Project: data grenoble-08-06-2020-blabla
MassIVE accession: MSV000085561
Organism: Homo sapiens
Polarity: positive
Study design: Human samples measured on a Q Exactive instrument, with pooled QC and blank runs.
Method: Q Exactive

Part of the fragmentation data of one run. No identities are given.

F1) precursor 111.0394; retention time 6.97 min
DOMINANT [20-100%]:
88.0047, 97.0099, 87.0045
INTERMEDIATE [5-20%]:
100.0116, 99.0133, 96.9518, 106.0152, 96.0098
MINOR [0-5%]:
68.0501, 78.9994, 83.0608, 77.9990, 83.0498, 56.9653, 96.9450, 55.0551, 86.0184, 98.0070

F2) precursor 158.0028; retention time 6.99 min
DOMINANT [20-100%]:
125.0026, 97.0080, 106.9922
INTERMEDIATE [5-20%]:
78.9975, 148.0182
MINOR [0-5%]:
130.0079, 120.0237, 158.0031, 60.9870, 55.9351

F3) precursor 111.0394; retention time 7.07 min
DOMINANT [20-100%]:
88.0047, 97.0099, 87.0045
INTERMEDIATE [5-20%]:
99.0135, 106.0149, 78.9994
MINOR [0-5%]:
96.0097, 83.0608, 68.0500, 100.0116, 77.9991, 98.0075, 56.9655, 83.0495, 82.0530, 89.0022, 109.0188, 72.9379, 67.9678, 57.9356, 90.9481, 66.9933

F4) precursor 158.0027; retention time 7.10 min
DOMINANT [20-100%]:
125.0025, 97.0080, 106.9922
INTERMEDIATE [5-20%]:
148.0183, 78.9976
MINOR [0-5%]:
130.0077, 120.0236, 158.0024, 55.9352, 60.9870

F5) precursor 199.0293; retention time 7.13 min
DOMINANT [20-100%]:
125.0026, 158.0027, 106.9922, 176.0132, 97.0080
INTERMEDIATE [5-20%]:
78.9976, 148.0182, 74.0970
MINOR [0-5%]:
130.0077, 128.9506, 146.9613, 100.0760, 199.0296, 55.9353, 135.9451, 158.9613, 153.9556

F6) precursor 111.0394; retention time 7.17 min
DOMINANT [20-100%]:
88.0047, 97.0099, 87.0045
INTERMEDIATE [5-20%]:
99.0138, 106.0152, 100.0117, 96.0099
MINOR [0-5%]:
77.9993, 78.9993, 68.0502, 83.0610, 56.9656, 98.0075, 90.0090, 57.9355, 94.0293, 72.9378, 79.0183, 55.0549, 104.1000

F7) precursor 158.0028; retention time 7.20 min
DOMINANT [20-100%]:
125.0025, 97.0080, 106.9922
INTERMEDIATE [5-20%]:
78.9975, 148.0182
MINOR [0-5%]:
130.0079, 120.0237, 158.0027, 55.9353, 60.9874, 112.1122

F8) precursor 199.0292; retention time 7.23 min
DOMINANT [20-100%]:
125.0025, 158.0026, 106.9922, 176.0132, 97.0079
INTERMEDIATE [5-20%]:
78.9975, 74.0970, 148.0181, 130.0078
MINOR [0-5%]:
128.9507, 100.0762, 146.9610, 199.0286, 55.9351, 158.9609, 135.9449, 60.9873, 176.9720, 83.0861, 120.0237, 134.9871

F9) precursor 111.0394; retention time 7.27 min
DOMINANT [20-100%]:
88.0047, 97.0099, 87.0045
INTERMEDIATE [5-20%]:
99.0139, 100.0111, 96.0096, 106.0150
MINOR [0-5%]:
78.9995, 77.9993, 68.0500, 83.0609, 56.9655, 89.0023, 98.0074, 90.0081, 83.0494, 82.0529, 72.9377, 96.9496, 57.9356

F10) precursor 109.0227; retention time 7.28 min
DOMINANT [20-100%]:
86.0069, 87.0045
INTERMEDIATE [5-20%]:
98.0137, 95.0120, 77.0015, 67.0549, 96.0096, 109.0227
MINOR [0-5%]:
74.9982, 81.0705, 71.9407, 77.9994, 89.0087, 78.9842, 67.9968, 86.1012, 72.9383

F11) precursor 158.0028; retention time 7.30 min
DOMINANT [20-100%]:
125.0025, 97.0080, 106.9922
INTERMEDIATE [5-20%]:
78.9976, 148.0183
MINOR [0-5%]:
130.0078, 120.0237, 158.0027, 55.9351, 112.1121, 60.9871, 152.9972

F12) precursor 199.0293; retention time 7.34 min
DOMINANT [20-100%]:
125.0025, 158.0026, 106.9922, 176.0131, 97.0080
INTERMEDIATE [5-20%]:
78.9975, 74.0970, 148.0182
MINOR [0-5%]:
128.9508, 130.0078, 146.9614, 158.9608, 199.0283, 100.0759, 55.9351, 120.0236, 135.9451, 176.9718, 153.9557, 88.9687, 63.0027, 83.0858

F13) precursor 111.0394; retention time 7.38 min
DOMINANT [20-100%]:
88.0047, 97.0099, 87.0045
INTERMEDIATE [5-20%]:
99.0138, 96.0097, 77.9992, 106.0150
MINOR [0-5%]:
68.0500, 100.0116, 78.9994, 83.0607, 56.9655, 98.0072, 96.9473, 77.0133, 108.0179, 72.9379, 73.9286

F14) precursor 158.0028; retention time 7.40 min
DOMINANT [20-100%]:
125.0026, 97.0080, 106.9922
INTERMEDIATE [5-20%]:
78.9976, 148.0183
MINOR [0-5%]:
130.0079, 120.0237, 158.0029, 55.9352, 60.9873

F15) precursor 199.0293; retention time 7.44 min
DOMINANT [20-100%]:
125.0025, 106.9921, 158.0026, 176.0131, 97.0079
INTERMEDIATE [5-20%]:
78.9975, 74.0970, 148.0183
MINOR [0-5%]:
130.0076, 128.9506, 100.0758, 55.9350, 146.9610, 199.0292, 120.0235, 60.9873, 153.9555, 158.9609, 135.9452

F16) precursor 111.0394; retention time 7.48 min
DOMINANT [20-100%]:
88.0046, 97.0098, 87.0045
INTERMEDIATE [5-20%]:
99.0138, 100.0116, 106.0149
MINOR [0-5%]:
78.9995, 83.0607, 96.0095, 89.0023, 82.0530, 77.9993, 68.0501, 72.9376, 55.0549, 57.9352, 75.0136

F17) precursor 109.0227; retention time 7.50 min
DOMINANT [20-100%]:
86.0068, 87.0045
INTERMEDIATE [5-20%]:
95.0120, 98.0138, 67.0548, 77.0016, 96.0097
MINOR [0-5%]:
81.0703, 109.0225, 74.9981, 77.9994, 88.9527, 69.0610, 65.9931, 71.9407, 54.9382, 71.8912, 103.9199, 70.9423

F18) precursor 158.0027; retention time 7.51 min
DOMINANT [20-100%]:
125.0025, 97.0079, 106.9921
INTERMEDIATE [5-20%]:
148.0182, 78.9975
MINOR [0-5%]:
130.0078, 120.0235, 158.0026, 55.9351, 112.1121, 60.9872

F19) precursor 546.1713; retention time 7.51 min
DOMINANT [20-100%]:
113.9638, 464.1175, 505.1451, 343.1346, 131.9742, 211.9306
INTERMEDIATE [5-20%]:
234.9467, 72.9377, 154.9894, 361.1457, 546.1722, 96.9512, 229.9408, 423.0908, 384.1613, 253.1941, 482.1280, 184.0728, 90.9482, 441.1002
MINOR [0-5%]:
323.1082, 96.9455, 310.1000, 452.0624, 321.0946, 124.8460, 94.8777, 70.9265

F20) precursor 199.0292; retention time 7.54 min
DOMINANT [20-100%]:
125.0025, 106.9921, 158.0026, 176.0131, 97.0079
INTERMEDIATE [5-20%]:
78.9975, 148.0182, 74.0970, 128.9509
MINOR [0-5%]:
130.0079, 146.9609, 100.0760, 55.9351, 199.0288, 158.9610, 135.9451, 176.9717, 153.9556, 120.0236, 88.9689, 134.9862, 116.9765, 60.9873

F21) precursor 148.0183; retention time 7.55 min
DOMINANT [20-100%]:
138.0340, 148.0180
INTERMEDIATE [5-20%]:
97.0080, 141.0629, 120.0239, 89.0494

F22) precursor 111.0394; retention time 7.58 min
DOMINANT [20-100%]:
88.0047, 97.0099, 87.0045
INTERMEDIATE [5-20%]:
99.0136, 106.0150, 100.0120, 78.9995, 96.0097
MINOR [0-5%]:
83.0610, 68.0501, 82.0529, 72.9377, 57.9356, 90.9481, 68.9762, 56.9655, 89.0022, 77.9993, 80.9781, 67.0799

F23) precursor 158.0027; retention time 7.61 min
DOMINANT [20-100%]:
125.0025, 97.0080, 106.9922
INTERMEDIATE [5-20%]:
78.9975, 148.0183
MINOR [0-5%]:
130.0079, 120.0237, 158.0027, 55.9351

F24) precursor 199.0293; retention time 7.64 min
DOMINANT [20-100%]:
125.0025, 158.0025, 106.9921, 176.0131, 97.0079
INTERMEDIATE [5-20%]:
78.9975, 74.0970, 148.0182, 130.0079
MINOR [0-5%]:
146.9609, 128.9505, 158.9611, 55.9352, 100.0760, 199.0289, 176.9711, 135.9452, 153.9554, 120.0235, 72.9377, 88.9688, 127.0067, 83.0862

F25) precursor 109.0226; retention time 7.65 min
DOMINANT [20-100%]:
86.0069, 87.0045
INTERMEDIATE [5-20%]:
98.0138, 95.0121, 77.0016, 67.0549, 109.0228
MINOR [0-5%]:
74.9980, 96.0096, 81.0704, 70.9425, 84.0034, 71.9407, 77.9993, 63.9989, 79.0546, 68.9449

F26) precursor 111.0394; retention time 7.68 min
DOMINANT [20-100%]:
88.0047, 97.0099, 87.0045
INTERMEDIATE [5-20%]:
99.0141, 100.0112, 106.0151, 78.9993
MINOR [0-5%]:
96.0097, 83.0607, 77.9990, 90.0084, 68.0500, 72.9378, 57.9354, 55.0549, 67.9906, 56.9654, 96.0237, 104.1294, 91.0547, 65.0816

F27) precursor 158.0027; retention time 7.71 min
DOMINANT [20-100%]:
125.0025, 97.0079, 106.9921
INTERMEDIATE [5-20%]:
78.9975, 148.0182, 102.0916
MINOR [0-5%]:
130.0079, 120.0237, 158.0026, 57.0706, 96.9502, 60.9873, 55.9350

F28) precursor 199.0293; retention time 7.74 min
DOMINANT [20-100%]:
125.0025, 158.0026, 106.9922, 176.0132, 97.0080
INTERMEDIATE [5-20%]:
78.9976, 74.0970, 148.0182, 128.9507, 130.0078
MINOR [0-5%]:
146.9612, 55.9352, 100.0760, 135.9452, 158.9610, 199.0287, 176.9716, 88.9688, 127.0063, 120.0236

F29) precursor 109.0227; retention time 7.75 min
DOMINANT [20-100%]:
86.0069, 87.0045
INTERMEDIATE [5-20%]:
95.0121, 98.0138, 77.0015, 109.0225, 96.0096, 74.9981
MINOR [0-5%]:
67.0548, 77.9992, 81.0706, 70.9424, 84.0033, 71.9409, 89.0090, 88.9530, 106.9633, 74.9310

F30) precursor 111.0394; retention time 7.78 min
DOMINANT [20-100%]:
88.0046, 97.0098, 87.0045
INTERMEDIATE [5-20%]:
99.0140, 96.0095, 78.9993, 106.0150
MINOR [0-5%]:
100.0114, 77.9992, 83.0608, 98.0075, 68.0501, 89.0024, 69.0607, 56.9653, 90.0078, 82.0530, 90.9478

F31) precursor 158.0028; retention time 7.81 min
DOMINANT [20-100%]:
125.0025, 97.0080, 106.9921
INTERMEDIATE [5-20%]:
148.0182, 78.9975, 130.0079
MINOR [0-5%]:
120.0236, 158.0025, 55.9352, 112.1119

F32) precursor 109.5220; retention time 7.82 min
DOMINANT [20-100%]:
87.0045
INTERMEDIATE [5-20%]:
96.0096, 77.9992, 86.0069
MINOR [0-5%]:
72.9376, 90.9481

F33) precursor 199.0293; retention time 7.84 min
DOMINANT [20-100%]:
125.0025, 158.0026, 106.9922, 176.0132, 97.0079
INTERMEDIATE [5-20%]:
78.9976, 148.0183, 74.0970, 128.9509
MINOR [0-5%]:
130.0080, 146.9612, 100.0762, 55.9351, 153.9557, 158.9609, 199.0289, 176.9721, 88.9689, 135.9455, 120.0237, 125.9608, 60.9872, 169.9774

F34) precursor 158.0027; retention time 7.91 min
DOMINANT [20-100%]:
125.0025, 97.0079, 106.9921
INTERMEDIATE [5-20%]:
148.0182, 78.9975, 130.0077
MINOR [0-5%]:
120.0236, 158.0024, 55.9351, 112.1118, 60.9873

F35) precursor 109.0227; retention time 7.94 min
DOMINANT [20-100%]:
86.0069, 87.0045
INTERMEDIATE [5-20%]:
95.0120, 98.0136, 109.0225, 77.0016, 74.9982
MINOR [0-5%]:
96.0097, 67.0548, 77.9994, 81.0705, 84.0032, 71.9409, 65.9929, 88.9526, 89.0089, 70.9421

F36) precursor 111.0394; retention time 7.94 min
DOMINANT [20-100%]:
88.0046, 97.0099, 87.0045
INTERMEDIATE [5-20%]:
99.0136, 96.0096, 106.0151
MINOR [0-5%]:
100.0115, 83.0610, 77.9993, 56.9655, 68.0500, 72.9375, 69.0618, 70.0657, 78.9992, 94.0291

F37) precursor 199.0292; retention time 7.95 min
DOMINANT [20-100%]:
125.0025, 158.0027, 106.9922, 176.0132, 97.0080
INTERMEDIATE [5-20%]:
78.9976, 74.0970, 148.0182, 128.9508
MINOR [0-5%]:
130.0077, 146.9612, 100.0760, 199.0298, 55.9352, 158.9612, 120.0238, 135.9451, 176.9715, 83.0863, 88.9688, 125.9614

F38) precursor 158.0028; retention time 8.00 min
DOMINANT [20-100%]:
125.0026, 97.0080, 106.9922
INTERMEDIATE [5-20%]:
148.0182, 78.9976
MINOR [0-5%]:
120.0236, 130.0078, 158.0026, 55.9351, 60.9871

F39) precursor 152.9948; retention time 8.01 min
DOMINANT [20-100%]:
89.0024, 98.0076, 112.0181, 111.9686, 129.9787, 70.9424, 88.0047, 100.0147, 70.9584, 117.9596, 97.0099, 111.0205
INTERMEDIATE [5-20%]:
135.9702, 101.0117, 88.9529, 111.9844, 88.9688, 109.0196, 152.9946, 79.9975, 140.9753, 83.0496, 130.0168, 107.0129, 111.0639, 115.9644, 129.9944, 118.9675

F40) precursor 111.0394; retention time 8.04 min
DOMINANT [20-100%]:
88.0046, 97.0099, 87.0045
INTERMEDIATE [5-20%]:
99.0139, 106.0148, 89.0020
MINOR [0-5%]:
96.0096, 77.9992, 83.0609, 100.0110, 78.9993, 98.0078, 72.9378, 55.0548, 90.9482, 64.9458

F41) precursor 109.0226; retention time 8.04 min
DOMINANT [20-100%]:
86.0068, 87.0045
INTERMEDIATE [5-20%]:
98.0138, 95.0120, 77.0016
MINOR [0-5%]:
109.0221, 74.9981, 67.0548, 96.0095, 84.0034, 77.9991, 81.0701, 89.0087, 71.9408, 88.9525, 70.9424

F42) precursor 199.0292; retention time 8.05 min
DOMINANT [20-100%]:
125.0025, 106.9922, 158.0027, 176.0132, 97.0080
INTERMEDIATE [5-20%]:
78.9976, 148.0183, 74.0970, 128.9508, 130.0077
MINOR [0-5%]:
146.9610, 55.9352, 100.0761, 135.9449, 199.0288, 158.9617, 120.0238, 153.9562, 176.9714, 88.9688, 83.0860, 60.9872

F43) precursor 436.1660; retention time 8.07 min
DOMINANT [20-100%]:
436.1654, 256.0145
INTERMEDIATE [5-20%]:
418.1546
MINOR [0-5%]:
96.9516, 79.0548, 284.0100, 67.0548, 69.0703, 93.0702, 95.0856, 81.0703, 86.0967, 210.9826, 186.9811, 418.0981, 171.9710, 55.0549, 220.0376, 356.0826, 166.0288

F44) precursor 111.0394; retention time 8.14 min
DOMINANT [20-100%]:
88.0046, 97.0099, 87.0045
INTERMEDIATE [5-20%]:
99.0140, 96.0096, 77.9992, 106.0150
MINOR [0-5%]:
100.0114, 78.9992, 72.9377, 83.0607, 98.0074, 63.9740, 69.0336, 68.0502

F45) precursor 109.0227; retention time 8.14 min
DOMINANT [20-100%]:
86.0069, 87.0045
INTERMEDIATE [5-20%]:
95.0121, 98.0138, 77.0016, 109.0225
MINOR [0-5%]:
74.9983, 67.0548, 96.0097, 89.0089, 77.9993, 70.9423, 81.0703, 84.0033, 71.9410

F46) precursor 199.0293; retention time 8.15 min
DOMINANT [20-100%]:
125.0026, 158.0027, 106.9922, 176.0132
INTERMEDIATE [5-20%]:
97.0080, 74.0971, 78.9976, 148.0183, 128.9508, 130.0078
MINOR [0-5%]:
146.9612, 100.0759, 158.9612, 55.9351, 135.9452, 153.9558, 176.9720, 152.9968, 199.0292, 120.0235, 60.9874, 96.9510

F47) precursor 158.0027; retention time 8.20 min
DOMINANT [20-100%]:
125.0025, 97.0079, 106.9922
INTERMEDIATE [5-20%]:
148.0182, 78.9976, 130.0078
MINOR [0-5%]:
120.0236, 158.0024, 55.9352, 112.1122, 152.9969, 60.9873

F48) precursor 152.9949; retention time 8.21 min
DOMINANT [20-100%]:
98.0076, 89.0024, 112.0181, 111.9685, 70.9424, 100.0145, 129.9789, 97.0099, 88.0046, 117.9596
INTERMEDIATE [5-20%]:
70.9585, 111.0205, 101.0116, 135.9701, 107.0126, 79.9971, 88.9528, 152.9950, 111.9846, 109.0194, 140.9753, 115.9643, 88.9686, 121.0232, 118.9673, 130.0169, 111.0635
MINOR [0-5%]:
133.9746

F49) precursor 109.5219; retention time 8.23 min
DOMINANT [20-100%]:
87.0045
INTERMEDIATE [5-20%]:
96.0097, 77.9993, 86.0069
MINOR [0-5%]:
72.9375, 90.9481, 95.0119

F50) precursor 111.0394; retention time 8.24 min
DOMINANT [20-100%]:
88.0046, 97.0099, 87.0045
INTERMEDIATE [5-20%]:
99.0138, 96.0095, 106.0149, 77.9993
MINOR [0-5%]:
78.9995, 68.0500, 90.0090, 72.9380, 83.0608, 68.9940, 100.0117, 57.9356, 69.0603, 90.9480

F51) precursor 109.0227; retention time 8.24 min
DOMINANT [20-100%]:
86.0069, 87.0045
INTERMEDIATE [5-20%]:
95.0120, 98.0137, 77.0015, 109.0226
MINOR [0-5%]:
96.0098, 67.0549, 74.9981, 96.9519, 77.9995, 70.9424, 88.9528, 89.0086, 71.9406, 84.0032, 96.9451, 72.9378, 90.9482, 81.0703, 67.9964
